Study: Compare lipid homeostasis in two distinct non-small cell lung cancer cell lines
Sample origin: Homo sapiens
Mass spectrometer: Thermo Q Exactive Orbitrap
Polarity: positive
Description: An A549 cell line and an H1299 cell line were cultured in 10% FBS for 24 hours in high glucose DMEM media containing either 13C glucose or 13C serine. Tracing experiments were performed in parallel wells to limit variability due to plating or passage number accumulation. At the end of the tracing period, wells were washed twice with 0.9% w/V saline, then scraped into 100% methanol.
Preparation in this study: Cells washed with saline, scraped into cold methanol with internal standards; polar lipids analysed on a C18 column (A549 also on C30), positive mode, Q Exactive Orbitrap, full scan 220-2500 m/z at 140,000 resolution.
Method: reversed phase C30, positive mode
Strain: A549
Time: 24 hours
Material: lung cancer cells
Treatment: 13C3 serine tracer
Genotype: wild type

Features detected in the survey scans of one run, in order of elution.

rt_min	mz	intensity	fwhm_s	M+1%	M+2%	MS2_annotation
12.61	732.661	6.4e6	4	55	14
12.61	760.692	3.7e6	4	55	10
12.61	283.097	2.5e6	4	13	41
12.61	717.613	2.3e6	4	48	15
12.61	745.659	1.7e6	4	-	-
12.61	683.610	1.7e6	4	51	-
12.61	665.594	1.5e6	4	52	-
12.62	723.601	4.5e6	4	49	11
12.62	739.574	4.5e6	3	46	15
12.62	811.703	3.8e6	4	59	16
12.62	791.734	2.5e6	4	52	15
12.62	774.707	2.4e6	4	44	15
12.62	801.719	1.3e6	3	53	-
12.62	697.646	1.0e6	4	42	-
12.68	732.661	5.4e6	5	49	13
12.68	760.692	3.0e6	5	56	8
12.68	811.703	1.8e6	3	51	-
12.68	791.734	1.5e6	5	53	14
12.68	774.707	1.5e6	5	50	-
12.68	745.659	1.2e6	6	-	-
12.68	683.611	1.2e6	6	51	-
12.68	665.594	1.1e6	5	52	14
12.69	681.650	6.0e7	7	47	12	C42H85N2O4+
12.69	717.614	2.3e6	10	48	-
12.69	730.682	2.0e6	14	-	-
12.69	534.371	2.0e6	13	37	8
12.69	762.671	1.8e6	13	-	-
12.69	726.709	1.4e6	7	48	11
12.69	448.290	1.2e6	13	-	-
12.69	744.662	1.0e6	10	-	-
12.69	699.603	9.8e5	10	51	-
12.72	685.623	1.1e6	10	-	-
13.11	283.098	1.1e6	3	12	43
13.34	732.661	9.1e6	4	47	13
13.34	760.692	5.3e6	4	52	10
13.34	811.703	4.3e6	4	56	15
13.34	774.708	2.8e6	4	55	-
13.34	739.575	2.5e6	4	41	14
13.34	683.610	2.5e6	5	51	-
13.34	717.613	1.7e6	5	-	-
13.34	791.735	1.6e6	4	57	16
13.34	283.097	1.5e6	4	12	42
13.34	895.648	1.2e6	4	56	-
13.34	801.719	1.0e6	4	49	-
13.39	283.097	1.2e6	1	-	-
13.44	701.618	2.1e8	4	49	14
13.44	746.676	1.9e8	4	51	14
13.44	681.650	1.6e8	3	46	11	C42H85N2O4+
13.44	732.661	1.7e7	3	52	14
13.44	723.600	1.1e7	4	51	11
13.44	760.691	1.1e7	3	54	13
13.44	811.702	7.1e6	3	56	13
13.44	774.707	5.4e6	3	44	11
13.44	791.733	4.6e6	3	55	15
13.44	739.574	4.5e6	3	43	17
13.44	683.610	4.4e6	4	49	-
13.44	665.594	4.4e6	3	-	-
13.44	745.658	4.1e6	3	-	-
13.44	726.709	3.9e6	3	42	8
13.44	730.681	3.3e6	4	54	-
13.44	406.279	2.9e6	4	22	8
13.44	699.603	2.8e6	3	40	-
13.44	895.647	2.3e6	3	54	-
13.44	744.661	2.3e6	4	-	-
13.44	368.424	1.7e6	3	-	-
13.44	283.097	1.6e6	3	12	57
13.44	801.717	1.3e6	4	53	14
13.44	789.717	1.3e6	4	50	-
13.44	239.248	1.2e6	3	16	-
13.44	759.671	1.2e6	3	-	-
13.44	665.655	1.2e6	3	51	-
13.44	754.738	1.2e6	3	56	11
13.44	625.587	1.1e6	4	33	-
13.44	697.645	1.0e6	5	47	-
13.44	237.083	1.0e6	18	-	-
13.44	663.639	1.0e6	3	37	-
13.44	719.604	9.8e5	4	51	-
13.44	384.325	9.8e5	5	36	-
13.52	701.618	1.7e8	5	48	13
13.52	746.676	1.3e8	6	51	13
13.52	681.650	1.2e8	6	47	11
13.52	732.661	9.7e6	6	50	12
13.52	760.692	6.3e6	6	51	13
13.52	665.595	3.5e6	5	48	14
13.52	683.610	3.4e6	5	51	-
13.52	745.658	2.4e6	5	-	-
13.52	699.603	1.7e6	6	-	-
13.52	685.622	1.6e6	5	46	17
13.52	717.613	1.5e6	5	-	-
13.52	775.710	1.3e6	6	-	-
13.52	384.325	9.7e5	5	30	-
13.62	701.618	2.4e8	3	49	13
13.62	681.650	2.1e8	3	47	11
13.62	746.676	1.9e8	3	51	13
13.62	732.661	1.6e7	3	50	12
13.62	723.600	1.3e7	3	48	12
13.62	811.703	9.5e6	2	49	15
13.62	760.692	9.2e6	3	59	13
13.62	791.734	6.9e6	2	55	17
13.62	774.707	5.7e6	2	53	17
